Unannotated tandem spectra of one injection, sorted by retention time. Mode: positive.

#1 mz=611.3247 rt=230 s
abundant: [89.0554, 133.0792, 177.1037]
less abundant: [87.0399, 111.0384, 155.0622]
low abundance: [113.0540, 131.0638, 134.0823, 137.0525, 195.1132, 199.0864, 243.1105, 287.1340]

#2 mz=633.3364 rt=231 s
abundant: [89.0554, 133.0792, 177.1034]
less abundant: [87.0398, 111.0382, 137.0526, 155.0627, 630.2986, 630.8006]
low abundance: [134.0829, 199.0866, 243.1102, 287.1346, 331.1583]

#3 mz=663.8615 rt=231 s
abundant: [89.0553, 133.0793, 177.1033]
less abundant: [87.0396, 155.0626, 239.1367, 283.1608, 287.1339]
low abundance: [111.0384, 137.0528, 195.1131, 243.1103, 327.1852, 331.1584]

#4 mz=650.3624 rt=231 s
abundant: [89.0553, 133.0791, 177.1033]
less abundant: [87.0397, 155.0627, 195.1127, 239.1371, 243.1106, 283.1609]
low abundance: [111.0384, 199.0862, 287.1342, 327.1846, 331.1584]

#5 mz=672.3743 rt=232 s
abundant: [89.0553, 133.0792, 177.1033]
less abundant: [87.0398, 155.0627, 239.1371, 243.1107, 283.1610, 287.1346, 331.1585]
low abundance: [111.0383, 137.0529, 195.1128, 199.0864]

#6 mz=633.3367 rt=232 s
abundant: [89.0552, 133.0792, 177.1033]
less abundant: [87.0396, 111.0383, 155.0628]
low abundance: [113.0540, 131.0633, 137.0527, 175.0879, 199.0868, 243.1104, 287.1346, 630.2983]

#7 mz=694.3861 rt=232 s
abundant: [89.0552, 133.0791, 177.1033]
less abundant: [87.0398, 155.0624, 239.1366, 283.1608, 327.1847]
low abundance: [221.1272, 243.1107, 287.1339, 331.1583, 371.2089, 375.1818]

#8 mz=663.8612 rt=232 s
abundant: [89.0553, 133.0791, 177.1032]
less abundant: [87.0395, 111.0385, 155.0627, 199.0866, 239.1367, 243.1105, 283.1608, 287.1343]
low abundance: [137.0528, 195.1126, 331.1577]

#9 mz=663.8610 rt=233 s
abundant: [89.0552, 133.0791, 177.1031]
less abundant: [87.0398, 111.0382, 155.0624, 239.1365, 283.1607]
low abundance: [131.0635, 137.0526, 195.1128, 199.0864, 243.1103, 287.1343]

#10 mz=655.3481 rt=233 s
abundant: [89.0552, 133.0791, 177.1030]
less abundant: [87.0397, 111.0385, 155.0622]
low abundance: [131.0637, 134.0824, 137.0527, 199.0863, 239.1367, 243.1106, 287.1349, 652.3103]

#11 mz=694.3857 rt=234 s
abundant: [89.0552, 133.0790, 177.1031]
less abundant: [87.0398, 155.0625, 239.1366, 283.1608, 287.1340]
low abundance: [195.1125, 199.0861, 221.1271, 243.1099, 327.1843, 331.1577]

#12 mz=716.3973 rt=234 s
abundant: [89.0551, 133.0790, 177.1031]
less abundant: [87.0396, 155.0623, 239.1367, 283.1608, 327.1843]
low abundance: [175.0878, 221.1271, 287.1338, 331.1579, 371.2083, 375.1819]

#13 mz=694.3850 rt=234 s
abundant: [89.0550, 133.0789, 177.1029]
less abundant: [87.0395, 155.0624, 239.1360, 283.1603]
low abundance: [111.0381, 199.0861, 221.1270, 243.1098, 287.1339, 327.1843, 331.1576]

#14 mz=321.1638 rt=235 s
abundant: [108.0750, 126.0846, 136.0685, 150.0835, 168.0932, 178.0770]
less abundant: [83.0815, 196.0866]
low abundance: [137.0718, 151.0866, 169.0966, 233.1526, 261.1461, 275.1612]

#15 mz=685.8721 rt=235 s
abundant: [89.0552, 133.0789, 177.1030]
less abundant: [87.0398, 155.0622, 239.1366, 283.1604]
low abundance: [111.0381, 137.0527, 195.1126, 199.0862, 243.1101, 287.1340, 327.1842]

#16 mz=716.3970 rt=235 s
abundant: [89.0551, 133.0789, 177.1030]
less abundant: [87.0396, 155.0622, 239.1365, 283.1605]
low abundance: [131.0634, 221.1270, 243.1101, 287.1336, 327.1841, 331.1574, 375.1814]

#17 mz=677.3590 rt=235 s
abundant: [89.0552, 133.0789, 177.1030]
less abundant: [87.0397, 155.0626]
low abundance: [111.0382, 113.0535, 131.0636, 134.0825, 137.0525, 175.0870, 243.1105, 287.1343, 674.3211]

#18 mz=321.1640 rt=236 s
abundant: [108.0751, 126.0847, 136.0685, 150.0836, 168.0932, 178.0772]
less abundant: [83.0814, 196.0867]
low abundance: [137.0718, 151.0867, 169.0965, 233.1525, 261.1461, 275.1610]

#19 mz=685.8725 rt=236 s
abundant: [89.0551, 133.0790, 177.1028]
less abundant: [87.0396, 155.0623, 239.1364, 283.1604]
low abundance: [111.0381, 131.0636, 137.0528, 175.0874, 195.1124, 243.1096, 327.1840]

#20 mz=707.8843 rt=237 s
abundant: [89.0552, 133.0790, 177.1031]
less abundant: [87.0397, 155.0624, 239.1366, 283.1606]
low abundance: [111.0382, 137.0526, 175.0880, 243.1100, 287.1340, 327.1840, 331.1581]

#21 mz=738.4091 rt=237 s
abundant: [89.0552, 133.0791, 177.1031]
less abundant: [87.0397, 155.0625, 239.1362, 283.1607, 327.1845]
low abundance: [131.0632, 134.0826, 221.1271, 287.1341, 331.1577, 371.2085]

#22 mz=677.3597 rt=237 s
abundant: [89.0552, 133.0790, 177.1032]
less abundant: [87.0397, 303.1544, 351.1361, 411.1548]
low abundance: [113.0534, 131.0633, 134.0825, 137.0534, 155.0621, 175.0872, 674.3218]

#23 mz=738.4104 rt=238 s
abundant: [89.0553, 133.0792, 177.1032]
less abundant: [87.0398, 155.0625, 283.1610]
low abundance: [131.0637, 175.0879, 221.1270, 239.1365, 287.1346, 327.1848, 331.1584, 375.1821]

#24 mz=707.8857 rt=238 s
abundant: [89.0553, 133.0792, 177.1034]
less abundant: [87.0399, 155.0626, 239.1369, 283.1612]
low abundance: [131.0636, 137.0526, 195.1132, 221.1275, 287.1347, 327.1848, 371.2091]

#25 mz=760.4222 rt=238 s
abundant: [89.0554, 133.0793, 177.1034]
less abundant: [87.0399, 283.1610, 327.1852]
low abundance: [131.0636, 155.0629, 175.0879, 221.1275, 239.1369, 287.1345, 331.1582, 371.2088]

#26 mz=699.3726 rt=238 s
abundant: [89.0554, 133.0792, 177.1033]
less abundant: [87.0399, 155.0626]
low abundance: [111.0389, 131.0631, 134.0825, 137.0534, 175.0883, 195.1126, 239.1364, 696.3348, 696.8359]

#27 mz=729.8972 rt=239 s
abundant: [89.0554, 133.0792, 177.1032]
less abundant: [87.0399, 155.0627, 283.1606]
low abundance: [131.0638, 134.0823, 175.0875, 221.1269, 239.1371, 243.1103, 287.1344, 327.1854]

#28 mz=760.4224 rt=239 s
abundant: [89.0554, 133.0792, 177.1034]
less abundant: [87.0399, 155.0628, 283.1612]
low abundance: [131.0636, 134.0827, 175.0880, 221.1275, 239.1371, 287.1346, 327.1848, 375.1819]

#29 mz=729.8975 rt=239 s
abundant: [89.0553, 133.0792, 177.1033]
less abundant: [87.0399, 283.1606]
low abundance: [131.0635, 134.0827, 137.0525, 155.0627, 175.0875, 221.1271, 239.1363, 327.1848, 371.2084]

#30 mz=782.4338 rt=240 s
abundant: [89.0553, 133.0792, 177.1034]
less abundant: [87.0398, 221.1275, 283.1612, 327.1850, 371.2088]
low abundance: [131.0636, 134.0828, 155.0627, 175.0877, 239.1373, 375.1825]

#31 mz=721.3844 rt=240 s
abundant: [89.0554, 133.0791, 177.1033]
less abundant: [87.0398]
low abundance: [111.0386, 113.0542, 131.0635, 134.0830, 137.0527, 155.0626, 175.0875, 283.1593, 287.1328, 718.3453]

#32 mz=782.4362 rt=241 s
abundant: [89.0555, 133.0795, 177.1038]
less abundant: [87.0400, 221.1276, 283.1615]
low abundance: [131.0640, 134.0829, 155.0630, 175.0881, 239.1376, 327.1863, 371.2098, 375.1832]

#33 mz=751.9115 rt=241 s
abundant: [89.0555, 133.0796, 177.1037]
less abundant: [87.0398, 283.1611]
low abundance: [131.0644, 134.0826, 137.0533, 155.0630, 175.0887, 221.1275, 239.1380, 287.1348, 327.1856]

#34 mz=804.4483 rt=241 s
abundant: [89.0555, 133.0795, 177.1038]
less abundant: [87.0400, 221.1277, 283.1616, 327.1855]
low abundance: [131.0638, 134.0830, 155.0630, 175.0886, 239.1378, 331.1590, 371.2100]

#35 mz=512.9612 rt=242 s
abundant: [89.0555, 133.0795, 177.1038]
less abundant: [87.0401, 111.0386, 137.0529, 155.0624]
low abundance: [91.0431, 95.0449, 99.0395, 113.0542, 131.0640, 180.0931, 195.1135]

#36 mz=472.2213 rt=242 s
abundant: [180.0932]
less abundant: [181.0966, 303.1561, 347.1432]
low abundance: [124.0695, 168.0579, 304.1594, 345.1660, 348.1470]

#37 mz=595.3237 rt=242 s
abundant: [345.1664, 470.2457, 471.2486, 595.3243]
less abundant: [343.1512, 344.1585, 346.1694, 593.3085]
low abundance: [126.0860, 166.0793, 180.0943, 468.2298, 469.2365, 472.2509]

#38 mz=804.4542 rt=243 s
abundant: [89.0562, 133.0804, 177.1050]
less abundant: [87.0405, 221.1293]
low abundance: [131.0650, 155.0641, 175.0896, 239.1392, 283.1635, 287.1370, 327.1881, 331.1614, 371.2125]

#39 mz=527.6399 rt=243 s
abundant: [89.0563, 133.0804, 177.1052]
less abundant: [87.0404, 111.0396, 137.0541, 155.0640]
low abundance: [95.0453, 113.0549, 131.0652, 134.0839, 180.0945, 199.0886, 239.1404]

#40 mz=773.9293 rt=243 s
abundant: [89.0562, 133.0805, 177.1052]
less abundant: [87.0405, 283.1639]
low abundance: [131.0646, 134.0841, 155.0642, 175.0898, 221.1299, 239.1388, 327.1880, 371.2128, 415.2368]

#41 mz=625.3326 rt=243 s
abundant: [468.2299, 593.3083, 622.0023]
less abundant: [343.1500, 344.1586, 469.2334, 539.9835, 594.3115, 623.0048]
low abundance: [133.0809, 180.0947, 301.1426, 345.1621, 477.9697]

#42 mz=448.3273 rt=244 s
abundant: [430.3177, 431.3212]
less abundant: [128.0665]
low abundance: [161.1273, 255.2025, 273.2130, 432.3244]

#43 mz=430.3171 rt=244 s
abundant: [430.3172]
less abundant: [128.0666]
low abundance: [100.0727, 126.0868, 129.0686, 140.1017, 156.0970, 161.1275, 180.0958, 232.0900, 255.2038, 273.2109, 412.3071, 428.3006]

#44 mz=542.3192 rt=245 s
abundant: [89.0569, 133.0817, 177.1066]
less abundant: [87.0412, 111.0405, 137.0552, 155.0652]
low abundance: [95.0461, 99.0407, 113.0562, 131.0660, 134.0847, 195.1166, 239.1413]

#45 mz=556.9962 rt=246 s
abundant: [89.0573, 133.0821, 177.1073]
less abundant: [87.0418, 137.0558, 155.0658]
low abundance: [111.0409, 113.0565, 131.0670, 134.0855, 175.0919, 195.1170, 239.1423, 283.1671]

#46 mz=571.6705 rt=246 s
abundant: [89.0572, 133.0821, 177.1073]
less abundant: [87.0416]
low abundance: [111.0411, 113.0565, 131.0663, 134.0856, 137.0557, 155.0664, 175.0909, 221.1327, 239.1418, 283.1682]

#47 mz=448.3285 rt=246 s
abundant: [430.3188, 431.3220]
less abundant: [128.0668]
low abundance: [156.0728, 161.1294, 168.0965, 180.0965, 255.2043, 273.2137, 432.3261]

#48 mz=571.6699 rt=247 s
abundant: [89.0569, 133.0818, 177.1068]
less abundant: [87.0416]
low abundance: [111.0404, 113.0562, 131.0661, 134.0849, 137.0554, 155.0655, 175.0917, 239.1409, 283.1657, 481.2461]

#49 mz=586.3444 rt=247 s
abundant: [89.0570, 133.0818, 177.1065]
less abundant: [87.0416]
low abundance: [111.0402, 113.0561, 131.0662, 134.0855, 137.0554, 155.0657, 175.0911, 221.1314, 239.1404, 283.1664]

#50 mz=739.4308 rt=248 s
abundant: [89.0571, 133.0818, 177.1068]
less abundant: [87.0413, 239.1415, 283.1667, 327.1908, 371.2158]
low abundance: [131.0664, 134.0851, 175.0914, 195.1169, 221.1318, 415.2414]

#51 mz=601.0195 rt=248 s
abundant: [89.0570, 133.0819, 177.1071]
less abundant: [87.0415]
low abundance: [111.0401, 113.0563, 131.0661, 134.0851, 137.0556, 155.0662, 175.0907, 221.1313, 472.2568, 598.3412]

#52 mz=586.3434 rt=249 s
abundant: [89.0568, 133.0816, 177.1066]
less abundant: [87.0410]
low abundance: [111.0402, 113.0558, 131.0658, 134.0846, 137.0554, 155.0655, 221.1317, 239.1405, 283.1663, 525.2703]

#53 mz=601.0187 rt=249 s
abundant: [89.0568, 133.0815, 177.1062]
less abundant: [87.0413]
low abundance: [111.0403, 113.0562, 131.0657, 134.0851, 137.0555, 155.0659, 221.1320, 239.1399, 283.1650, 327.1910]

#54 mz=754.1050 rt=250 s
abundant: [89.0570, 133.0814, 177.1064]
less abundant: [87.0413, 239.1412, 283.1662, 327.1906, 371.2147]
low abundance: [131.0660, 134.0849, 175.0906, 195.1161, 221.1312, 415.2398]

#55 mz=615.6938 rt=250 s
abundant: [89.0569, 133.0815, 177.1065]
less abundant: [87.0415, 155.0655]
low abundance: [111.0404, 131.0660, 134.0853, 137.0552, 175.0910, 180.0961, 221.1311, 283.1652, 327.1900]

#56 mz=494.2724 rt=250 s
abundant: [396.3098, 414.3196, 415.3230]
less abundant: [397.3133, 494.2731]
low abundance: [398.3156, 416.3260]

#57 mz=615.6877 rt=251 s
abundant: [89.0561, 133.0804, 177.1049]
less abundant: [87.0405]
low abundance: [111.0396, 113.0557, 131.0645, 134.0841, 137.0541, 155.0646, 180.0943, 221.1292, 239.1396, 283.1638]

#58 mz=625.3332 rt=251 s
abundant: [344.1586, 468.2294, 469.2332, 593.3080, 594.3114, 622.0021]
less abundant: [343.1509, 623.0056]
low abundance: [89.0564, 133.0805, 180.0947, 301.1422, 345.1620, 539.9833]

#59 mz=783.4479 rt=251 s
abundant: [89.0561, 133.0804, 177.1051]
less abundant: [87.0405, 221.1293, 239.1385, 283.1631, 327.1880, 371.2124, 415.2365]
low abundance: [131.0648, 134.0835, 175.0894, 459.2605]

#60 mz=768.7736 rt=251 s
abundant: [89.0560, 133.0805, 177.1048]
less abundant: [87.0408, 180.0948, 239.1395, 283.1637, 327.1890, 371.2118, 766.3141]
low abundance: [131.0650, 221.1290, 303.1223, 415.2363]

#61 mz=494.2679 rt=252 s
abundant: [396.3061, 414.3154, 415.3188]
less abundant: [397.3091, 494.2677]
low abundance: [398.3161, 416.3244]

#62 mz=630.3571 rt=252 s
abundant: [89.0551, 133.0790, 177.1033]
less abundant: [87.0399, 180.0927, 303.1546, 470.2321, 595.3089]
low abundance: [113.0538, 131.0640, 134.0826, 155.0614, 221.1267, 469.2285]

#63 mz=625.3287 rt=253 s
abundant: [468.2256, 621.9961]
less abundant: [89.0553, 133.0791, 344.1552, 469.2285, 539.9768, 593.3024, 622.9989]
low abundance: [177.1032, 180.0930, 303.1546, 343.1475, 594.3048]

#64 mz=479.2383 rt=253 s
abundant: [99.0389, 180.0930, 247.1566]
less abundant: [126.0847, 147.1085, 166.0779, 168.0930, 205.1144, 291.1580, 383.1995, 407.1959, 461.2272, 476.2865, 477.2760]

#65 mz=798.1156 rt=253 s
abundant: [89.0554, 133.0792, 177.1033]
less abundant: [87.0398, 131.0638, 283.1606, 327.1846, 371.2085]
low abundance: [134.0828, 180.0928, 221.1264, 239.1371, 415.2318, 459.2566]

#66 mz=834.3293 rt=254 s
abundant: [180.0928]
less abundant: [181.0958, 305.1704, 530.1677]
low abundance: [89.0554, 133.0790, 177.1033, 306.1739, 531.1710]

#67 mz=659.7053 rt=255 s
abundant: [89.0554, 133.0792, 177.1030, 303.1551]
less abundant: [87.0396, 126.0845, 180.0924, 273.1467, 291.1557, 331.1490, 360.1252, 433.1756, 503.2144, 515.2234]

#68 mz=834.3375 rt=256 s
abundant: [180.0944]
less abundant: [133.0804, 181.0974, 305.1730, 530.1729]
low abundance: [87.0404, 89.0561, 137.0544, 177.1049, 306.1760, 345.1310, 531.1765, 595.3204]

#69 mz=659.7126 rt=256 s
abundant: [89.0562, 133.0805, 177.1046, 180.0942, 303.1573]
less abundant: [87.0406, 126.0863, 166.0790, 273.1492, 291.1577, 304.1603, 393.1490, 400.2033, 433.1781]

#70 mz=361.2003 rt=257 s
abundant: [134.0916, 176.1010, 236.1204]
less abundant: [126.0866, 180.0957, 194.1109, 218.1098, 237.1239]
low abundance: [83.0832, 133.0853, 135.0947, 158.0930, 177.1047, 316.2154]

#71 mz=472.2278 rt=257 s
abundant: [287.1296, 345.1331, 347.1485, 412.2096, 472.2281]
less abundant: [126.0870, 180.0958, 269.1195, 288.1323, 329.1396, 330.1237, 346.1354, 348.1511, 413.2134]

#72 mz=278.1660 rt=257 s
abundant: [86.0936, 112.0720, 123.0396, 131.0447, 149.0551, 168.1327, 278.1660]
less abundant: [133.0607, 147.0757, 193.0795]
low abundance: [69.0680, 103.0512, 169.1371, 260.1564]

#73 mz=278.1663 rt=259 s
abundant: [86.0939, 112.0719, 123.0396, 131.0453, 149.0552, 168.1330, 278.1665]
less abundant: [133.0599, 147.0762, 193.0800]
low abundance: [69.0680, 103.0509, 169.1359, 260.1567]

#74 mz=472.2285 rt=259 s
abundant: [180.0964, 287.1302, 347.1491, 412.2098, 472.2288]
less abundant: [126.0877, 269.1193, 288.1337, 302.1285, 329.1399, 330.1252, 345.1336, 348.1532]
low abundance: [413.2149]

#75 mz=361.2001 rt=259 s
abundant: [180.0963]
less abundant: [176.1011, 236.1199]
low abundance: [83.0823, 121.0976, 126.0875, 134.0917, 163.0702, 178.1175, 181.0997, 218.1111, 220.1265, 238.1359, 273.1751]

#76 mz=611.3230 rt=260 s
abundant: [180.0963, 303.1606, 319.1549]
less abundant: [181.0994, 304.1638, 317.1391, 320.1577, 611.3229]
low abundance: [124.0718, 305.1693, 318.1423, 484.2287, 486.2430, 593.3130]

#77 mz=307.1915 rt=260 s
abundant: [122.0926, 182.1119]
less abundant: [164.1022, 247.1736]
low abundance: [83.0826, 105.0663, 119.0822, 121.0955, 123.0967, 126.0872, 136.1094, 165.0855, 180.0968, 183.1147]

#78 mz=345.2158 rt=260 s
abundant: [93.0668, 95.0823, 121.0972, 123.0771, 125.0920, 131.0815, 139.1070, 145.0964, 147.1123, 149.0910, 193.1158, 211.1273, 273.1765, 291.1883]

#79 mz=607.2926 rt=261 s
abundant: [180.0963, 303.1610, 319.1549]
less abundant: [181.0999, 304.1642]
low abundance: [124.0721, 182.0747, 301.1453, 315.1232, 317.1393, 482.2147, 482.2464, 484.2308, 486.2428]

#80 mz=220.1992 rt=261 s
abundant: [150.1229, 220.1991]
less abundant: [151.1260]
low abundance: [83.0814, 93.0540, 121.0963, 164.1377]

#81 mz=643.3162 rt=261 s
abundant: [210.1059, 303.1607, 335.1863]
less abundant: [180.0962, 211.1093, 319.1553, 336.1883, 433.1847]
low abundance: [126.0875, 304.1639, 320.1577, 484.2291, 500.2230, 518.2313]

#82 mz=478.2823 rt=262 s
abundant: [380.3188, 381.3224, 398.3289, 478.2827]
less abundant: [399.3322]
low abundance: [382.3257, 476.3578]

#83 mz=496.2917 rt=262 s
abundant: [398.3289, 416.3379, 496.2930]
less abundant: [161.1279, 180.0958, 255.2021, 338.1119, 353.1668, 380.3190, 399.3316, 417.3415]
low abundance: [162.1072, 354.1708, 494.2943]

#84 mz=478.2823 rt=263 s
abundant: [380.3185, 381.3218, 398.3285, 478.2830]
less abundant: [399.3320]
low abundance: [382.3260]

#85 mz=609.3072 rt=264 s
abundant: [180.0959, 303.1603]
less abundant: [181.0994, 319.1546, 359.1841, 484.2639]
low abundance: [124.0715, 164.0655, 182.0753, 287.1300, 304.1635, 360.1883, 482.2125, 485.2675]

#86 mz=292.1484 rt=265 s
abundant: [140.0331]
less abundant: [108.0776, 168.0968]
low abundance: [79.0522, 83.0832, 93.0666, 105.0656, 107.0833, 109.0971, 121.0602, 131.0819, 135.1123, 166.0804, 290.2063]

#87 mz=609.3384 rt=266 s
abundant: [180.0959, 484.2638]
less abundant: [303.1602, 319.1544, 359.1841, 609.3441]
low abundance: [124.0718, 181.0991, 182.0758, 304.1634, 305.1752, 360.1873, 485.2680, 486.2476]

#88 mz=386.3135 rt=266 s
abundant: [386.3140]
less abundant: [216.1893]
low abundance: [93.0655, 95.0826, 109.0977, 131.0806, 133.0965, 135.0768, 145.0973, 147.1127, 149.0894, 157.0959, 163.1058, 173.1249]

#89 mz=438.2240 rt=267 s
abundant: [130.0606]
less abundant: [126.0869, 131.0640, 291.1612]
low abundance: [83.0829, 166.0805, 180.0954, 213.1574, 251.1101, 292.1653, 293.1198, 309.1719, 311.1278, 436.2865]

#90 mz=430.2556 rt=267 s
abundant: [180.0961, 414.3228]
less abundant: [112.0720, 168.0964, 245.1560, 287.1656, 288.1518, 305.1762, 415.3271]
low abundance: [161.1271, 166.0816, 181.0997, 427.2530, 428.2593]

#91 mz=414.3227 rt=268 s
abundant: [149.0544, 414.3227]
less abundant: [159.1118, 180.0941, 230.1305, 244.0262]
low abundance: [105.0298, 107.0820, 112.0727, 135.0754, 147.1122, 157.0964, 168.0961, 290.0937]

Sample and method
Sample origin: Homo sapiens
Mass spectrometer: impact
Study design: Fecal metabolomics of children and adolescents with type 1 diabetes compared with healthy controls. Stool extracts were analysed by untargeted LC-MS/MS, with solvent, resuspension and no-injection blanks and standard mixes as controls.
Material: feces
Method: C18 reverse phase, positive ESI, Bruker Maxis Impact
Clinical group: healthy
Extract: methanol-water (1:1)
Study: SEED Grants - - Fecal
Repository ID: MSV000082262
